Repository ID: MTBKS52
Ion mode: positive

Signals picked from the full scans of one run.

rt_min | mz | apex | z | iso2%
2.99 | 169.981 | 8.1e0 | - | -
3.00 | 111.981 | 1.3e1 | - | -
3.01 | 130.970 | 5.2e1 | - | -
3.01 | 236.938 | 8.1e0 | - | -
3.03 | 146.060 | 1.1e1 | - | -
3.04 | 112.019 | 9.1e0 | - | -
3.06 | 128.955 | 3.8e1 | - | -
3.06 | 502.135 | 1.6e1 | - | -
3.07 | 158.006 | 1.4e1 | - | -
3.08 | 231.172 | 4.3e1 | - | -
3.09 | 112.014 | 1.3e1 | - | -
3.10 | 115.962 | 1.1e1 | - | -
3.11 | 130.967 | 4.1e1 | - | -
3.11 | 111.989 | 9.1e0 | - | -
3.12 | 229.153 | 3.3e1 | - | -
3.12 | 111.985 | 1.1e1 | - | -
3.15 | 155.000 | 2.1e1 | - | -
3.15 | 100.506 | 8.1e0 | - | -
3.18 | 128.955 | 4.4e1 | - | -
3.20 | 146.058 | 3.0e1 | - | -
3.20 | 192.069 | 2.2e1 | - | -
3.20 | 139.023 | 1.0e1 | - | -
3.20 | 130.068 | 1.5e1 | - | -
3.20 | 190.076 | 1.3e1 | - | -
3.20 | 110.021 | 9.1e0 | - | -
3.20 | 100.510 | 8.1e0 | - | -
3.24 | 307.170 | 5.2e1 | - | -
3.24 | 787.188 | 2.9e1 | - | -
3.24 | 186.960 | 2.5e1 | - | -
3.24 | 788.177 | 7.1e0 | - | -
3.26 | 115.074 | 1.1e1 | - | -
3.27 | 130.969 | 4.5e1 | - | -
3.27 | 100.508 | 8.1e0 | - | -
3.28 | 111.020 | 2.6e1 | - | -
3.30 | 102.092 | 2.8e1 | 1 | -
3.31 | 277.126 | 1.1e1 | - | -
3.31 | 236.943 | 8.1e0 | - | -
3.32 | 513.049 | 1.0e1 | - | -
3.32 | 100.504 | 9.1e0 | - | -
3.34 | 232.170 | 1.7e1 | - | -
3.34 | 115.965 | 1.3e1 | - | -
3.34 | 139.023 | 8.1e0 | - | -
3.36 | 155.001 | 1.9e1 | - | -
3.36 | 111.984 | 1.5e1 | - | -
3.37 | 114.093 | 1.2e1 | - | -
3.41 | 599.166 | 1.9e1 | - | -
3.42 | 130.966 | 4.1e1 | - | -
3.42 | 366.204 | 8.1e0 | - | -
3.44 | 186.955 | 3.3e1 | - | -
3.44 | 115.963 | 1.5e1 | - | -
3.46 | 159.962 | 1.1e1 | - | -
3.48 | 128.953 | 5.0e1 | - | -
3.49 | 112.966 | 8.1e0 | - | -
3.49 | 374.233 | 7.1e0 | - | -
3.51 | 111.985 | 1.0e1 | - | -
3.52 | 611.157 | 3.3e1 | - | -
3.52 | 186.959 | 2.7e1 | - | -
3.52 | 155.003 | 2.2e1 | - | -
3.53 | 102.091 | 2.5e1 | - | -
3.54 | 212.041 | 7.2e0 | - | -
3.55 | 112.014 | 1.1e1 | - | -
3.56 | 334.039 | 4.3e1 | - | -
3.56 | 378.060 | 7.1e0 | - | -
3.58 | 113.968 | 5.5e1 | - | -
3.58 | 377.177 | 8.1e0 | - | -
3.59 | 102.095 | 1.9e1 | - | -
3.59 | 158.004 | 1.5e1 | - | -
3.59 | 115.968 | 1.4e1 | - | -
3.59 | 117.931 | 9.1e0 | - | -
3.59 | 156.966 | 9.1e0 | - | -
3.60 | 564.141 | 2.9e1 | - | -
3.60 | 614.129 | 2.4e1 | - | -
3.60 | 597.136 | 2.1e1 | - | -
3.60 | 675.084 | 1.4e1 | - | -
3.60 | 145.935 | 9.3e0 | - | -
3.60 | 339.542 | 7.1e0 | - | -
3.61 | 579.138 | 5.3e1 | - | -
3.61 | 1215.211 | 4.9e1 | - | -
3.61 | 595.150 | 1.4e1 | - | -
3.61 | 139.964 | 8.6e0 | - | -
3.63 | 201.011 | 8.1e0 | - | -
3.63 | 678.055 | 7.1e0 | - | -
3.64 | 171.991 | 1.0e1 | - | -
3.64 | 349.262 | 1.7e1 | - | -
3.66 | 142.956 | 1.1e1 | - | -
3.67 | 467.113 | 3.4e1 | - | -
3.67 | 295.178 | 1.5e1 | - | -
3.67 | 111.975 | 1.4e1 | - | -
3.68 | 191.145 | 1.1e1 | - | -
3.69 | 100.511 | 9.1e0 | - | -
3.70 | 147.044 | 2.3e1 | - | -
3.70 | 436.177 | 1.6e1 | - | -
3.70 | 115.965 | 1.6e1 | - | -
3.70 | 169.972 | 9.1e0 | - | -
3.71 | 186.958 | 2.8e1 | - | -
3.71 | 114.967 | 1.5e1 | - | -
3.71 | 117.941 | 9.7e0 | - | -
3.72 | 437.193 | 1.7e1 | - | -
3.73 | 100.508 | 1.4e1 | - | -
3.73 | 112.965 | 1.1e1 | - | -
3.74 | 111.984 | 1.6e1 | - | -
3.76 | 115.963 | 1.4e1 | - | -
3.76 | 727.187 | 1.3e1 | - | -
3.77 | 155.002 | 1.8e1 | - | -
3.78 | 139.020 | 7.1e0 | - | -
3.80 | 128.952 | 4.5e1 | - | -
3.80 | 680.075 | 3.6e1 | - | -
3.80 | 100.509 | 1.0e1 | - | -
3.81 | 681.068 | 4.1e1 | - | -
3.81 | 607.605 | 3.9e1 | - | -
3.81 | 1215.211 | 3.6e1 | - | -
3.81 | 597.159 | 3.2e1 | - | -
3.81 | 201.008 | 1.0e1 | - | -
3.82 | 579.136 | 4.9e1 | - | -
3.83 | 110.017 | 1.4e1 | - | -
3.83 | 169.981 | 1.3e1 | - | -
3.84 | 111.982 | 1.2e1 | - | -
3.86 | 608.104 | 4.7e1 | - | -
3.86 | 1162.295 | 4.3e1 | - | -
3.86 | 603.132 | 3.4e1 | - | -
3.86 | 338.544 | 2.7e1 | - | -
3.86 | 634.556 | 2.1e1 | - | -
3.86 | 461.118 | 1.1e1 | - | -
3.86 | 1214.196 | 3.2e1 | - | -
3.86 | 600.112 | 2.4e1 | 2 | -
3.86 | 1216.212 | 1.6e1 | - | -
3.87 | 114.970 | 1.0e1 | - | -
3.88 | 422.149 | 2.3e1 | - | -
3.88 | 599.597 | 1.8e1 | - | -
3.89 | 145.930 | 1.0e1 | - | -
3.90 | 587.139 | 3.6e1 | - | -
3.92 | 723.088 | 4.6e1 | 1 | -
3.92 | 385.134 | 2.9e1 | - | -
3.92 | 669.071 | 8.1e0 | - | -
3.92 | 1222.334 | 4.6e1 | - | -
3.92 | 627.154 | 3.0e1 | - | -
3.92 | 659.117 | 1.4e1 | - | -
3.93 | 1275.230 | 4.7e1 | - | -
3.93 | 667.093 | 3.7e1 | - | -
3.93 | 333.534 | 1.5e1 | - | -
3.93 | 754.061 | 1.1e1 | - | -
3.94 | 609.150 | 5.0e1 | - | -
3.95 | 182.983 | 1.1e1 | - | -
3.97 | 111.019 | 3.5e1 | - | -
3.97 | 130.968 | 5.3e1 | - | -
3.98 | 422.150 | 2.2e1 | - | -
3.99 | 114.976 | 9.1e0 | - | -
4.00 | 155.004 | 2.5e1 | - | -
4.00 | 112.958 | 9.1e0 | - | -
4.02 | 209.151 | 3.8e1 | - | -
4.02 | 100.510 | 1.2e1 | - | -
4.02 | 145.931 | 1.2e1 | - | -
4.02 | 159.962 | 1.1e1 | - | -
4.02 | 143.955 | 1.0e1 | - | -
4.03 | 653.315 | 4.7e1 | - | -
4.03 | 442.131 | 1.8e1 | - | -
4.03 | 156.967 | 8.1e0 | - | -
4.03 | 186.957 | 3.3e1 | - | -
4.03 | 139.977 | 9.4e0 | - | -
4.04 | 272.114 | 2.0e1 | - | -
4.04 | 142.961 | 1.2e1 | - | -
4.05 | 452.223 | 2.2e1 | - | -
4.05 | 111.981 | 7.3e0 | - | -
4.06 | 619.067 | 2.2e1 | - | -
4.06 | 330.551 | 1.6e1 | - | -
4.07 | 587.133 | 3.4e1 | - | -
4.08 | 787.233 | 4.5e1 | - | -
4.08 | 481.982 | 2.3e1 | - | -
4.09 | 194.509 | 1.1e1 | - | -
4.09 | 182.990 | 1.1e1 | - | -
4.11 | 102.091 | 2.6e1 | - | -
4.14 | 158.002 | 1.4e1 | - | -
4.14 | 619.577 | 7.1e0 | - | -
4.14 | 143.953 | 7.1e0 | - | -
4.15 | 310.037 | 2.2e1 | - | -
4.15 | 603.104 | 2.0e1 | - | -
4.15 | 145.933 | 1.1e1 | - | -
4.16 | 587.133 | 5.0e1 | 1 | -
4.16 | 584.114 | 1.7e1 | - | -
4.16 | 445.109 | 1.5e1 | - | -
4.16 | 659.085 | 1.5e1 | - | -
4.16 | 1131.298 | 1.4e1 | - | -
4.16 | 956.133 | 1.2e1 | - | -
4.17 | 330.549 | 2.8e1 | - | -
4.17 | 311.038 | 1.2e1 | - | -
4.17 | 604.098 | 7.1e0 | - | -
4.18 | 664.071 | 4.2e1 | - | -
4.18 | 112.961 | 8.1e0 | - | -
4.19 | 181.050 | 4.1e1 | - | -
4.19 | 169.981 | 8.8e0 | - | -
4.20 | 159.097 | 1.2e1 | - | -
4.20 | 158.006 | 9.1e0 | - | -
4.21 | 159.967 | 9.1e0 | - | -
4.23 | 155.000 | 2.2e1 | - | -
4.23 | 102.011 | 9.1e0 | - | -
4.24 | 117.937 | 1.0e1 | - | -
4.25 | 112.959 | 1.3e1 | - | -
4.28 | 325.042 | 2.2e1 | - | -
4.28 | 449.105 | 2.1e1 | - | -
4.29 | 552.312 | 2.2e1 | - | -
4.29 | 594.173 | 1.5e1 | - | -
4.29 | 528.035 | 9.1e0 | - | -
4.30 | 529.039 | 3.5e1 | - | -
4.30 | 618.167 | 2.3e1 | - | -
4.30 | 151.038 | 7.2e0 | - | -
4.30 | 694.075 | 1.5e1 | - | -
4.31 | 102.093 | 2.7e1 | - | -
4.31 | 155.003 | 1.7e1 | - | -
4.33 | 236.940 | 7.1e0 | - | -
4.35 | 155.000 | 2.7e1 | - | -
4.35 | 115.966 | 1.5e1 | - | -
4.35 | 169.974 | 1.4e1 | - | -
4.35 | 159.962 | 1.1e1 | - | -
4.36 | 100.507 | 1.0e1 | - | -
4.38 | 536.234 | 1.7e1 | - | -
4.39 | 811.121 | 4.4e1 | - | -
4.40 | 664.078 | 2.8e1 | 1 | -
4.41 | 647.158 | 4.3e1 | - | -
4.41 | 623.119 | 9.1e0 | - | -
4.42 | 819.194 | 5.3e1 | - | -
4.42 | 320.076 | 1.1e1 | - | -
4.42 | 110.015 | 1.0e1 | - | -
4.43 | 559.047 | 2.7e1 | - | -
4.43 | 169.978 | 1.0e1 | - | -
4.44 | 804.412 | 8.1e0 | - | -
4.45 | 579.166 | 3.0e1 | - | -
4.45 | 577.159 | 1.4e1 | - | -
4.45 | 201.001 | 9.1e0 | - | -
4.46 | 185.986 | 8.1e0 | - | -
4.46 | 128.955 | 4.5e1 | - | -
4.48 | 611.164 | 2.0e1 | - | -
4.49 | 130.967 | 4.6e1 | - | -
4.49 | 235.181 | 1.1e1 | - | -
4.49 | 111.519 | 7.1e0 | - | -
4.50 | 100.508 | 1.3e1 | - | -
4.51 | 186.955 | 3.3e1 | - | -
4.52 | 128.952 | 5.3e1 | - | -
4.52 | 111.019 | 3.8e1 | - | -
4.52 | 771.207 | 2.3e1 | - | -
4.52 | 654.137 | 1.5e1 | - | -
4.53 | 102.091 | 2.5e1 | - | -
4.55 | 201.008 | 1.3e1 | - | -
4.56 | 111.017 | 3.8e1 | - | -
4.57 | 130.968 | 4.3e1 | - | -
4.57 | 145.931 | 1.5e1 | - | -
4.57 | 149.952 | 1.0e1 | - | -
4.57 | 757.197 | 4.3e1 | - | -
4.57 | 115.963 | 1.3e1 | - | -
4.57 | 159.959 | 1.3e1 | - | -
4.59 | 578.135 | 1.0e1 | - | -
4.60 | 577.149 | 2.3e1 | - | -
4.60 | 143.114 | 8.1e0 | - | -
4.61 | 169.981 | 1.6e1 | - | -
4.61 | 481.230 | 1.4e1 | - | -
4.61 | 378.086 | 1.2e1 | - | -
4.62 | 139.990 | 8.1e0 | - | -
4.63 | 114.973 | 9.6e0 | - | -
4.63 | 578.160 | 8.1e0 | - | -
4.63 | 126.960 | 7.1e0 | - | -
4.64 | 434.028 | 1.0e1 | - | -
4.64 | 522.210 | 9.1e0 | - | -
4.66 | 538.228 | 4.2e1 | - | -
4.66 | 669.158 | 3.4e1 | - | -
4.66 | 539.225 | 2.0e1 | - | -
4.67 | 787.207 | 5.2e1 | - | -
4.67 | 609.178 | 2.8e1 | - | -
4.67 | 111.980 | 2.4e1 | - | -
4.68 | 186.960 | 3.8e1 | - | -
4.68 | 331.149 | 5.1e1 | - | -
4.69 | 158.001 | 1.5e1 | - | -
4.70 | 305.975 | 8.1e0 | - | -
4.71 | 182.977 | 2.0e1 | - | -
4.72 | 450.119 | 4.2e1 | - | -
4.74 | 595.169 | 4.7e1 | - | -
4.74 | 112.961 | 1.3e1 | - | -
4.74 | 735.900 | 1.0e1 | - | -
4.75 | 155.005 | 1.7e1 | - | -
4.75 | 344.255 | 1.6e1 | - | -
4.77 | 102.092 | 2.4e1 | - | -
4.77 | 112.956 | 1.1e1 | - | -
4.78 | 577.159 | 2.9e1 | - | -
4.78 | 479.123 | 1.6e1 | - | -
4.79 | 100.511 | 1.5e1 | - | -
4.79 | 787.217 | 1.4e1 | - | -
4.80 | 130.967 | 4.4e1 | - | -
4.80 | 577.150 | 3.0e1 | - | -
4.80 | 110.017 | 2.0e1 | - | -
4.82 | 849.242 | 7.1e0 | - | -
4.84 | 428.062 | 2.9e1 | - | -
4.84 | 139.018 | 7.1e0 | - | -
4.85 | 855.143 | 5.5e1 | - | -
4.85 | 678.078 | 3.5e1 | - | -
4.85 | 854.143 | 5.0e1 | - | -
4.85 | 147.045 | 2.7e1 | - | -
4.85 | 815.211 | 2.0e1 | - | -
4.85 | 1624.328 | 1.7e1 | - | -
4.85 | 828.161 | 1.3e1 | - | -
4.85 | 834.221 | 9.1e0 | - | -
4.86 | 795.133 | 3.1e1 | - | -
4.86 | 813.177 | 2.8e1 | - | -
4.86 | 1596.352 | 2.4e1 | - | -
4.87 | 332.091 | 5.4e1 | - | -
4.87 | 177.053 | 5.3e1 | - | -
4.87 | 798.159 | 3.3e1 | - | -
4.87 | 648.078 | 3.0e1 | - | -
4.87 | 649.095 | 2.6e1 | - | -
4.87 | 414.065 | 1.9e1 | - | -
4.87 | 1541.411 | 1.7e1 | - | -
4.87 | 813.683 | 1.2e1 | - | -
4.88 | 793.200 | 4.5e1 | - | -
4.88 | 824.614 | 1.2e1 | - | -
4.88 | 914.116 | 1.1e1 | - | -
4.88 | 398.061 | 1.0e1 | - | -
4.88 | 479.104 | 8.2e0 | - | -
4.89 | 775.210 | 4.5e1 | - | -
4.89 | 159.966 | 9.1e0 | - | -
4.90 | 100.507 | 1.2e1 | - | -
4.90 | 577.158 | 4.1e1 | - | -
4.91 | 509.123 | 3.5e1 | - | -
4.91 | 657.172 | 1.7e1 | - | -
4.93 | 111.986 | 1.7e1 | - | -
4.94 | 128.950 | 4.2e1 | - | -
4.94 | 112.965 | 1.1e1 | - | -
4.94 | 111.518 | 8.1e0 | - | -
4.95 | 207.067 | 2.3e1 | - | -
4.96 | 186.961 | 3.4e1 | - | -
4.96 | 139.987 | 1.4e1 | - | -
4.96 | 159.972 | 1.0e1 | - | -
4.96 | 130.009 | 9.1e0 | - | -
4.96 | 139.024 | 8.0e0 | - | -
4.96 | 741.200 | 2.6e1 | - | -
4.96 | 355.112 | 2.1e1 | - | -
4.96 | 581.157 | 1.6e1 | - | -
4.96 | 624.291 | 1.2e1 | - | -
4.96 | 114.970 | 1.1e1 | - | -
4.96 | 393.206 | 7.1e0 | - | -
4.97 | 182.191 | 4.9e1 | - | -
4.97 | 495.132 | 2.1e1 | - | -
4.98 | 595.161 | 4.2e1 | - | -
4.99 | 671.182 | 3.8e1 | - | -
4.99 | 145.927 | 1.2e1 | - | -
5.00 | 578.156 | 1.8e1 | - | -
5.01 | 154.998 | 2.4e1 | - | -
5.01 | 115.963 | 1.6e1 | - | -
5.01 | 757.192 | 9.1e0 | - | -
5.01 | 803.217 | 8.1e0 | - | -
5.01 | 142.962 | 1.0e1 | - | -
5.03 | 642.195 | 2.1e1 | - | -
5.03 | 112.958 | 1.3e1 | - | -
5.03 | 143.961 | 1.2e1 | - | -
5.04 | 201.007 | 1.8e1 | - | -
5.04 | 100.510 | 1.7e1 | - | -
5.04 | 801.218 | 1.6e1 | - | -
5.04 | 117.937 | 1.0e1 | - | -
5.05 | 169.982 | 1.6e1 | - | -
5.05 | 656.201 | 1.3e1 | - | -
5.06 | 145.941 | 1.4e1 | - | -
5.07 | 347.077 | 2.3e1 | - | -
5.10 | 145.048 | 9.1e0 | - | -
5.11 | 139.991 | 9.5e0 | - | -
5.12 | 103.038 | 7.4e0 | - | -
5.12 | 317.033 | 5.0e1 | - | -
5.12 | 595.168 | 3.1e1 | - | -
5.12 | 158.004 | 1.6e1 | - | -
5.12 | 552.259 | 1.6e1 | - | -
5.12 | 159.959 | 1.2e1 | - | -
5.13 | 186.959 | 3.9e1 | - | -
5.14 | 802.217 | 3.4e1 | - | -
5.14 | 393.206 | 1.6e1 | - | -
5.14 | 185.987 | 1.4e1 | - | -
5.14 | 569.209 | 1.1e1 | - | -
5.17 | 114.970 | 9.1e0 | - | -
5.18 | 639.191 | 3.0e1 | - | -
5.23 | 201.002 | 1.5e1 | - | -
5.23 | 117.960 | 8.4e0 | - | -
5.24 | 169.978 | 1.4e1 | - | -
5.25 | 264.982 | 9.1e0 | - | -
5.29 | 1531.302 | 1.7e1 | - | -
5.29 | 401.164 | 1.5e1 | - | -
5.29 | 526.133 | 9.1e0 | - | -
5.29 | 793.120 | 8.1e0 | - | -
5.29 | 354.095 | 3.9e1 | - | -
5.29 | 633.088 | 2.4e1 | - | -
5.29 | 757.183 | 2.0e1 | - | -
5.29 | 636.048 | 1.1e1 | - | -
5.30 | 590.082 | 2.6e1 | - | -
5.30 | 955.261 | 2.1e1 | - | -
5.30 | 522.244 | 1.7e1 | - | -
5.31 | 592.057 | 4.5e1 | - | -
5.32 | 159.963 | 1.4e1 | - | -
5.32 | 469.056 | 9.1e0 | - | -
5.34 | 102.092 | 2.7e1 | - | -
5.34 | 351.076 | 1.5e1 | - | -
5.34 | 145.925 | 1.1e1 | - | -
5.34 | 801.245 | 7.1e0 | - | -
5.36 | 201.007 | 1.6e1 | - | -
5.37 | 169.977 | 1.4e1 | - | -
5.39 | 155.001 | 3.2e1 | - | -
5.39 | 102.014 | 9.1e0 | - | -
5.39 | 111.519 | 8.1e0 | - | -
